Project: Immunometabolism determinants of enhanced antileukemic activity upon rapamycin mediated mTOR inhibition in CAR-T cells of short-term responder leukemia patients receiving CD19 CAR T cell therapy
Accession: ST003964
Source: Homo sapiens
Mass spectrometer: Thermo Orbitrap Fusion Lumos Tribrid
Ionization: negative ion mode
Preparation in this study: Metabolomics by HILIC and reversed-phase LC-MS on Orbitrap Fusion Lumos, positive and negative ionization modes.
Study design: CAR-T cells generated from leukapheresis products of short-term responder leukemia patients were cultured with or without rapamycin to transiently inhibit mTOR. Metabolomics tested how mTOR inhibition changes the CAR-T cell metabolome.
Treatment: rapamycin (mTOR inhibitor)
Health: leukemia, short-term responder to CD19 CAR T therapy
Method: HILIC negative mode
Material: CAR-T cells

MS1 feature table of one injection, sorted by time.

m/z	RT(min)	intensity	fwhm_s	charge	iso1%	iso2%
459.2308	0.98	2.4e5	3	1	35	-
666.5691	0.98	1.2e5	4	-	-	-
697.5629	0.98	1.1e5	3	1	43	-
112.9809	0.98	8.3e4	4	-	-	-
213.0768	0.98	4.1e4	49	-	-	-
150.0092	0.99	2.8e5	6	-	-	-
75.9622	0.99	2.8e5	8	-	-	-
225.0620	0.99	2.1e5	7	-	-	-
76.9700	0.99	1.7e5	57	-	-	-
114.0197	0.99	1.3e5	70	-	-	-
288.0186	0.99	1.3e5	21	-	-	-
288.0095	0.99	1.1e5	9	-	-	-
627.5216	0.99	7.1e4	4	-	-	-
239.0718	0.99	6.6e4	4	-	-	-
209.0306	0.99	6.4e4	5	-	-	-
183.0045	0.99	6.0e4	60	-	-	-
703.5527	0.99	6.0e4	4	-	-	-
243.9680	0.99	5.7e4	9	-	-	-
185.9624	0.99	5.7e4	36	-	-	-
202.9576	0.99	4.7e4	21	-	-	-
116.9361	0.99	4.2e4	8	-	-	-
227.0221	0.99	4.1e4	4	-	-	-
201.9575	1.00	5.0e5	43	-	-	-
77.2589	1.00	4.8e5	3	-	-	-
757.6200	1.00	3.9e5	5	1	52	11
77.3690	1.00	3.7e5	3	-	-	-
341.9661	1.00	3.5e5	8	1	20	-
235.1214	1.00	2.8e5	14	-	-	-
409.3114	1.00	2.4e5	3	1	39	-
167.0201	1.00	2.0e5	8	-	-	-
681.2971	1.00	1.8e5	5	1	54	-
699.5781	1.00	1.6e5	5	1	56	-
91.9572	1.00	1.3e5	8	-	-	-
77.3704	1.00	1.3e5	3	-	-	-
459.3270	1.00	9.8e4	2	-	-	-
255.1602	1.00	9.3e4	5	-	-	-
215.0147	1.00	8.6e4	20	-	-	-
223.0411	1.00	7.9e4	3	-	-	-
621.1797	1.00	6.9e4	3	-	-	-
222.0772	1.00	6.5e4	10	-	-	-
305.9868	1.00	5.6e4	21	-	-	-
387.0974	1.00	5.2e4	3	-	-	-
273.9784	1.00	4.6e4	22	-	-	-
345.1560	1.00	4.5e4	5	-	-	-
299.1866	1.00	4.4e4	48	-	-	-
287.9756	1.01	2.6e5	53	-	-	-
729.5891	1.01	2.0e5	5	1	41	-
180.9568	1.01	1.8e5	8	-	-	-
166.9937	1.01	1.1e5	63	-	-	-
223.0152	1.01	8.5e4	3	-	-	-
373.0011	1.01	7.2e4	2	-	-	-
173.8278	1.01	7.0e4	4	-	-	-
239.0237	1.01	6.6e4	2	-	-	-
137.0357	1.01	6.6e4	62	-	-	-
585.3299	1.01	5.8e4	3	-	-	-
348.9746	1.01	5.8e4	2	-	-	-
242.1035	1.01	5.0e4	37	-	-	-
94.0010	1.01	4.9e4	6	-	-	-
193.0358	1.01	4.5e4	5	-	-	-
462.1347	1.01	4.3e4	5	-	-	-
102.0197	1.02	9.8e4	38	-	-	-
301.0235	1.02	9.8e4	8	-	-	-
474.9644	1.02	7.8e4	40	-	-	-
226.0072	1.02	6.9e4	3	-	-	-
114.9206	1.02	6.6e4	15	-	-	-
213.1132	1.02	4.7e4	54	-	-	-
301.9734	1.02	4.5e4	2	-	-	-
166.0622	1.02	4.3e4	53	-	-	-
225.0077	1.03	5.0e5	5	-	-	-
447.0642	1.03	4.4e5	5	1	37	18
287.9793	1.03	2.8e5	9	-	-	-
271.9630	1.03	1.0e5	22	-	-	-
432.9539	1.03	8.5e4	47	-	-	-
273.1345	1.03	8.3e4	38	-	-	-
227.0046	1.03	6.0e4	6	-	-	-
143.0351	1.03	5.0e4	54	-	-	-
136.9670	1.03	4.2e4	10	-	-	-
698.2866	1.04	4.7e5	5	1	44	-
637.1743	1.04	4.5e5	4	1	32	-
443.2475	1.04	2.9e5	4	-	-	-
353.2161	1.04	1.8e5	5	-	-	-
357.0138	1.04	1.3e5	13	-	-	-
267.0905	1.04	1.2e5	50	-	-	-
182.9550	1.04	9.1e4	6	-	-	-
623.5740	1.04	8.9e4	2	-	-	-
116.9332	1.04	8.5e4	4	-	-	-
116.0100	1.04	6.1e4	54	-	-	-
144.0666	1.04	5.1e4	53	-	-	-
173.8323	1.04	4.3e4	3	-	-	-
708.6501	1.05	4.8e5	4	1	49	-
646.6152	1.05	3.5e5	4	1	41	-
447.1344	1.05	3.4e5	6	-	-	-
417.2112	1.05	2.7e5	3	-	-	-
288.0132	1.05	2.5e5	53	-	-	-
183.0119	1.05	2.3e5	4	-	-	-
195.0449	1.05	2.3e5	60	-	-	-
249.1497	1.05	2.2e5	4	-	-	-
711.3070	1.05	2.0e5	4	1	48	-
311.9748	1.05	1.7e5	3	-	-	-
427.1890	1.05	1.5e5	2	-	-	-
92.0217	1.05	1.4e5	7	-	-	-
292.1918	1.05	1.3e5	47	-	-	-
648.6298	1.05	1.3e5	2	-	-	-
112.0153	1.05	1.3e5	65	-	-	-
315.0578	1.05	1.2e5	9	-	-	-
724.3389	1.05	1.2e5	2	-	-	-
206.1550	1.05	1.2e5	60	-	-	-
290.1761	1.05	1.1e5	53	-	-	-
290.9971	1.05	1.1e5	24	-	-	-
112.9904	1.05	1.0e5	9	-	-	-
282.9952	1.05	9.3e4	5	-	-	-
100.9260	1.05	8.6e4	35	-	-	-
678.6047	1.05	7.6e4	2	-	-	-
79.9573	1.05	6.7e4	6	-	-	-
133.0506	1.05	5.6e4	28	-	-	-
243.0097	1.06	4.8e5	67	-	-	-
687.4119	1.06	4.5e5	4	1	40	-
416.0223	1.06	4.1e5	3	-	-	-
653.1694	1.06	3.1e5	4	-	-	-
113.9890	1.06	3.1e5	68	-	-	-
680.6201	1.06	2.6e5	3	1	42	-
275.1652	1.06	2.1e5	7	-	-	-
704.6208	1.06	1.9e5	3	-	-	-
433.0665	1.06	1.7e5	3	-	-	-
265.0749	1.06	1.6e5	46	-	-	-
282.0983	1.06	1.1e5	2	-	-	-
651.2860	1.06	1.1e5	4	-	-	-
209.0127	1.06	1.1e5	2	-	-	-
173.9575	1.06	8.5e4	8	-	-	-
139.0150	1.06	7.8e4	63	-	-	-
174.9546	1.06	6.8e4	5	-	-	-
100.0041	1.06	5.7e4	61	-	-	-
487.4006	1.07	4.5e5	3	-	-	-
301.1660	1.07	2.6e5	4	-	-	-
171.0775	1.07	1.6e5	58	-	-	-
453.2528	1.07	1.3e5	4	-	-	-
624.5578	1.07	1.1e5	2	-	-	-
307.1555	1.07	5.9e4	18	-	-	-
75.0088	1.08	4.9e5	6	-	-	-
423.4206	1.08	2.8e5	5	-	-	-
205.1597	1.08	2.7e5	5	-	-	-
411.2394	1.08	2.6e5	4	-	-	-
391.3585	1.08	2.4e5	3	-	-	-
475.3637	1.08	2.4e5	2	-	-	-
456.3694	1.08	2.2e5	2	-	-	-
381.3737	1.08	2.1e5	4	-	-	-
359.0478	1.08	1.9e5	3	-	-	-
420.2963	1.08	1.8e5	5	-	-	-
459.3690	1.08	1.8e5	2	-	-	-
388.1558	1.08	1.8e5	3	-	-	-
323.1687	1.08	1.6e5	4	-	-	-
579.5106	1.08	1.5e5	4	-	-	-
353.1794	1.08	1.2e5	3	-	-	-
129.0306	1.08	1.2e5	67	-	-	-
104.0100	1.08	1.2e5	34	-	-	-
173.0456	1.08	1.1e5	12	-	-	-
263.1655	1.08	9.2e4	4	-	-	-
620.5986	1.08	8.4e4	3	-	-	-
564.5363	1.08	7.7e4	3	-	-	-
217.1083	1.08	5.7e4	9	-	-	-
418.3586	1.09	4.8e5	5	-	-	-
431.3377	1.09	3.6e5	5	-	-	-
543.2965	1.09	3.1e5	4	-	-	-
319.2304	1.09	2.7e5	6	-	-	-
527.2629	1.09	2.6e5	8	-	-	-
428.3376	1.09	2.3e5	6	-	-	-
387.3271	1.09	2.3e5	4	-	-	-
165.0193	1.09	2.0e5	67	-	-	-
389.3413	1.09	2.0e5	4	-	-	-
236.0963	1.09	1.7e5	5	-	-	-
405.2670	1.09	1.5e5	5	-	-	-
379.3583	1.09	1.4e5	2	-	-	-
194.0823	1.09	1.3e5	2	-	-	-
309.1535	1.09	1.3e5	2	-	-	-
255.0876	1.09	8.1e4	6	-	-	-
325.3113	1.10	4.0e5	4	-	-	-
353.3426	1.10	3.8e5	4	-	-	-
715.6100	1.10	3.0e5	3	-	-	-
363.3272	1.10	2.6e5	4	-	-	-
361.3115	1.10	2.2e5	4	-	-	-
478.3019	1.10	2.2e5	4	-	-	-
325.1478	1.10	7.7e4	5	-	-	-
151.5807	1.10	5.5e4	3	-	-	-
333.2800	1.11	5.2e5	4	1	28	-
104.3305	1.11	5.1e5	5	-	-	-
359.2958	1.11	4.6e5	4	1	35	-
305.2156	1.11	4.6e5	5	-	-	-
335.2955	1.11	2.5e5	2	-	-	-
126.9051	1.11	1.9e5	8	-	-	-
157.0507	1.11	1.6e5	38	-	-	-
104.5813	1.11	1.6e5	4	-	-	-
135.9710	1.11	1.3e5	18	-	-	-
381.3367	1.11	1.3e5	4	-	-	-
351.3277	1.11	1.1e5	4	-	-	-
120.0383	1.11	7.8e4	65	-	-	-
195.1390	1.12	3.3e5	4	-	-	-
104.3327	1.12	3.3e5	5	-	-	-
70.8160	1.12	3.2e5	3	-	-	-
295.2642	1.12	2.8e5	4	-	-	-
669.6042	1.12	2.2e5	3	-	-	-
70.8172	1.12	2.2e5	3	-	-	-
625.4241	1.12	2.1e5	4	-	-	-
271.1187	1.12	1.7e5	9	-	-	-
357.2799	1.12	1.6e5	4	-	-	-
323.1501	1.12	1.5e5	7	-	-	-
415.3071	1.12	1.5e5	5	-	-	-
131.0350	1.12	1.5e5	11	-	-	-
275.1499	1.12	1.4e5	4	-	-	-
242.9946	1.12	1.3e5	9	-	-	-
289.1655	1.12	1.3e5	3	-	-	-
112.9993	1.12	1.2e5	9	-	-	-
83.0251	1.12	1.0e5	63	-	-	-
301.2174	1.13	4.9e5	3	-	-	-
639.5580	1.13	3.0e5	2	-	-	-
145.0507	1.13	2.1e5	16	-	-	-
459.3329	1.13	1.8e5	4	-	-	-
375.2750	1.13	1.7e5	3	-	-	-
117.0194	1.13	1.6e5	9	-	-	-
457.2265	1.13	1.4e5	6	-	-	-
383.3163	1.13	1.0e5	3	-	-	-
104.5834	1.13	9.4e4	4	-	-	-
426.6367	1.13	8.9e4	4	-	-	-
97.3228	1.13	8.4e4	2	-	-	-
585.5104	1.14	4.6e5	3	-	-	-
385.0460	1.14	4.5e5	4	-	-	-
157.1234	1.14	4.4e5	5	-	-	-
339.2905	1.14	3.5e5	5	-	-	-
187.0976	1.14	3.3e5	5	-	-	-
367.2436	1.14	3.1e5	4	-	-	-
213.1859	1.14	2.9e5	4	-	-	-
498.2294	1.14	2.7e5	5	-	-	-
183.9920	1.14	2.1e5	68	-	-	-
353.3061	1.14	2.1e5	5	-	-	-
627.5208	1.14	1.9e5	2	-	-	-
371.2803	1.14	1.9e5	5	-	-	-
223.1340	1.14	1.7e5	5	-	-	-
561.4866	1.14	1.4e5	3	-	-	-
397.3317	1.14	1.2e5	4	-	-	-
160.9075	1.14	1.0e5	85	-	-	-
71.9997	1.14	7.8e4	18	-	-	-
187.0613	1.14	7.5e4	6	-	-	-
325.2749	1.15	4.2e5	4	-	-	-
103.0037	1.15	3.7e5	70	-	-	-
655.5528	1.15	3.2e5	2	-	-	-
199.1704	1.15	3.0e5	3	-	-	-
527.3952	1.15	2.7e5	3	-	-	-
267.2329	1.15	2.6e5	4	-	-	-
407.2573	1.15	2.6e5	2	-	-	-
366.2707	1.15	2.1e5	5	-	-	-
138.0322	1.15	2.1e5	3	-	-	-
361.2596	1.15	2.0e5	4	-	-	-
369.3010	1.15	2.0e5	5	-	-	-
273.1270	1.15	1.8e5	9	-	-	-
171.1390	1.15	1.5e5	3	-	-	-
137.0245	1.15	1.5e5	7	-	-	-
167.1078	1.15	1.5e5	6	-	-	-
152.0354	1.15	1.4e5	5	-	-	-
191.1078	1.15	1.4e5	69	-	-	-
113.0608	1.15	1.2e5	8	-	-	-
251.2016	1.15	1.2e5	2	-	-	-
207.1390	1.15	1.1e5	9	-	-	-
185.0455	1.15	1.1e5	9	-	-	-
127.0765	1.15	9.7e4	11	-	-	-
131.0714	1.15	9.0e4	70	-	-	-
201.0769	1.15	8.7e4	11	-	-	-
133.0143	1.15	8.6e4	16	-	-	-
147.9466	1.15	8.6e4	10	-	-	-
295.2278	1.16	5.0e5	3	-	-	-
166.0404	1.16	4.9e5	3	-	-	-
403.2704	1.16	4.1e5	3	-	-	-
652.3181	1.16	3.9e5	3	-	-	-
385.2597	1.16	3.1e5	4	-	-	-
241.9963	1.16	2.9e5	8	-	-	-
154.9474	1.16	2.6e5	2	-	-	-
112.9877	1.16	2.3e5	9	-	-	-
341.3059	1.16	2.0e5	3	-	-	-
155.0714	1.16	1.7e5	11	-	-	-
499.3642	1.16	1.7e5	2	-	-	-
341.1794	1.16	1.6e5	5	-	-	-
339.2543	1.16	1.4e5	2	-	-	-
180.0337	1.16	1.3e5	6	-	-	-
173.9575	1.16	1.3e5	2	-	-	-
226.1449	1.16	1.3e5	4	-	-	-
279.1239	1.16	1.1e5	5	-	-	-
257.1758	1.17	3.9e5	3	-	-	-
313.2749	1.17	3.6e5	3	-	-	-
456.2028	1.17	3.5e5	3	1	35	-
449.1743	1.17	3.4e5	2	-	-	-
267.1965	1.17	2.2e5	4	-	-	-
174.9340	1.17	2.1e5	9	-	-	-
449.3121	1.17	2.0e5	3	-	-	-
327.2906	1.17	1.9e5	2	-	-	-
232.9791	1.17	1.9e5	2	-	-	-
253.1810	1.17	1.7e5	3	-	-	-
132.9918	1.17	1.2e5	68	-	-	-
167.0713	1.17	1.1e5	13	-	-	-
197.1547	1.17	1.1e5	3	-	-	-
487.1974	1.17	1.0e5	3	-	-	-
87.0452	1.17	9.9e4	8	-	-	-
100.9260	1.17	9.3e4	5	-	-	-
285.2436	1.17	5.1e5	3	-	-	-
199.1340	1.17	4.9e5	3	-	-	-
416.3021	1.17	4.7e5	2	-	-	-
249.1861	1.17	4.3e5	3	-	-	-
249.1498	1.17	4.1e5	4	-	-	-
114.9493	1.17	3.5e5	5	-	-	-
193.1598	1.17	3.4e5	2	-	-	-
255.1602	1.17	2.8e5	5	-	-	-
291.1602	1.17	2.3e5	3	-	-	-
310.2025	1.17	2.0e5	8	-	-	-
325.2021	1.17	1.8e5	3	-	-	-
327.2539	1.17	1.6e5	5	-	-	-
197.0043	1.17	1.5e5	3	-	-	-
305.1759	1.17	1.4e5	2	-	-	-
251.1653	1.17	1.3e5	6	-	-	-
279.1604	1.17	1.2e5	9	-	-	-
143.1078	1.17	1.1e5	5	-	-	-
239.1654	1.17	1.1e5	3	-	-	-
329.1607	1.17	1.0e5	5	-	-	-
341.2335	1.17	9.0e4	2	-	-	-
285.2072	1.18	4.9e5	3	-	-	-
253.1446	1.18	4.7e5	3	-	-	-
135.0452	1.18	4.6e5	3	-	-	-
209.1547	1.18	4.1e5	3	-	-	-
241.0390	1.18	4.0e5	3	-	-	-
341.2697	1.18	3.5e5	3	-	-	-
315.2541	1.18	3.3e5	3	-	-	-
241.1446	1.18	3.1e5	5	-	-	-
257.2122	1.18	3.1e5	3	-	-	-
185.1183	1.18	3.0e5	4	-	-	-
243.1602	1.18	2.7e5	5	-	-	-
191.0198	1.18	2.6e5	8	-	-	-
257.1395	1.18	2.5e5	7	-	-	-
243.1965	1.18	2.5e5	3	-	-	-
229.1445	1.18	2.4e5	3	-	-	-
325.1659	1.18	2.3e5	3	-	-	-
193.0870	1.18	2.3e5	3	-	-	-
227.1289	1.18	2.1e5	8	-	-	-
329.2333	1.18	2.1e5	3	-	-	-
228.1605	1.18	2.0e5	5	-	-	-
281.1758	1.18	2.0e5	3	-	-	-
327.2179	1.18	2.0e5	4	-	-	-
211.1339	1.18	1.9e5	4	-	-	-
247.1704	1.18	1.8e5	6	-	-	-
215.1288	1.18	1.8e5	6	-	-	-
199.0071	1.18	1.7e5	9	-	-	-
295.1550	1.18	1.6e5	4	-	-	-
201.1132	1.18	1.6e5	5	-	-	-
255.1239	1.18	1.6e5	3	-	-	-
269.1394	1.18	1.6e5	9	-	-	-
192.1156	1.18	1.5e5	5	-	-	-
287.2229	1.18	1.4e5	3	-	-	-
213.1132	1.18	1.4e5	8	-	-	-
265.1809	1.18	1.3e5	6	-	-	-
474.3434	1.18	1.3e5	2	-	-	-
97.0659	1.18	1.2e5	39	-	-	-
345.2283	1.18	1.2e5	3	-	-	-
315.1813	1.18	1.2e5	3	-	-	-
99.0452	1.18	1.2e5	71	-	-	-
245.1031	1.18	1.1e5	20	-	-	-
301.2021	1.18	1.1e5	3	-	-	-
151.0401	1.18	1.0e5	11	-	-	-
357.2646	1.18	1.0e5	3	-	-	-
235.1704	1.18	9.9e4	3	-	-	-
201.1497	1.18	9.7e4	3	-	-	-
341.1966	1.18	8.8e4	2	-	-	-
177.0922	1.18	8.4e4	3	-	-	-
74.9908	1.18	7.5e4	4	-	-	-
489.2131	1.19	4.6e5	4	1	28	-
352.2131	1.19	4.6e5	5	-	-	-
419.2572	1.19	3.1e5	3	-	-	-
405.2861	1.19	3.0e5	3	-	-	-
235.1214	1.19	3.0e5	5	-	-	-
431.0514	1.19	2.6e5	3	-	-	-
489.3435	1.19	2.4e5	2	-	-	-
773.5332	1.19	2.3e5	3	-	-	-
532.4219	1.19	2.1e5	2	-	-	-
291.9887	1.19	2.0e5	3	-	-	-
229.1809	1.19	1.9e5	3	-	-	-
215.1651	1.19	1.8e5	4	-	-	-
215.0924	1.19	1.8e5	12	-	-	-
273.1345	1.19	1.7e5	3	-	-	-
227.0925	1.19	1.7e5	6	-	-	-
447.2963	1.19	1.4e5	3	-	-	-
173.1183	1.19	1.4e5	7	-	-	-
343.2126	1.19	1.4e5	2	-	-	-
292.1918	1.19	1.2e5	5	-	-	-
243.1237	1.19	1.2e5	7	-	-	-
290.1761	1.19	1.2e5	6	-	-	-
229.1082	1.19	1.2e5	9	-	-	-
241.1082	1.19	1.1e5	5	-	-	-
506.1713	1.19	1.1e5	5	-	-	-
231.1755	1.19	9.1e4	12	-	-	-
333.1918	1.19	8.6e4	2	-	-	-
463.2911	1.19	8.0e4	2	-	-	-
762.5440	1.19	7.8e4	3	-	-	-
257.1031	1.19	7.8e4	4	-	-	-
331.1764	1.19	7.5e4	3	-	-	-
315.1451	1.19	7.2e4	3	-	-	-
776.5593	1.20	5.1e5	3	-	-	-
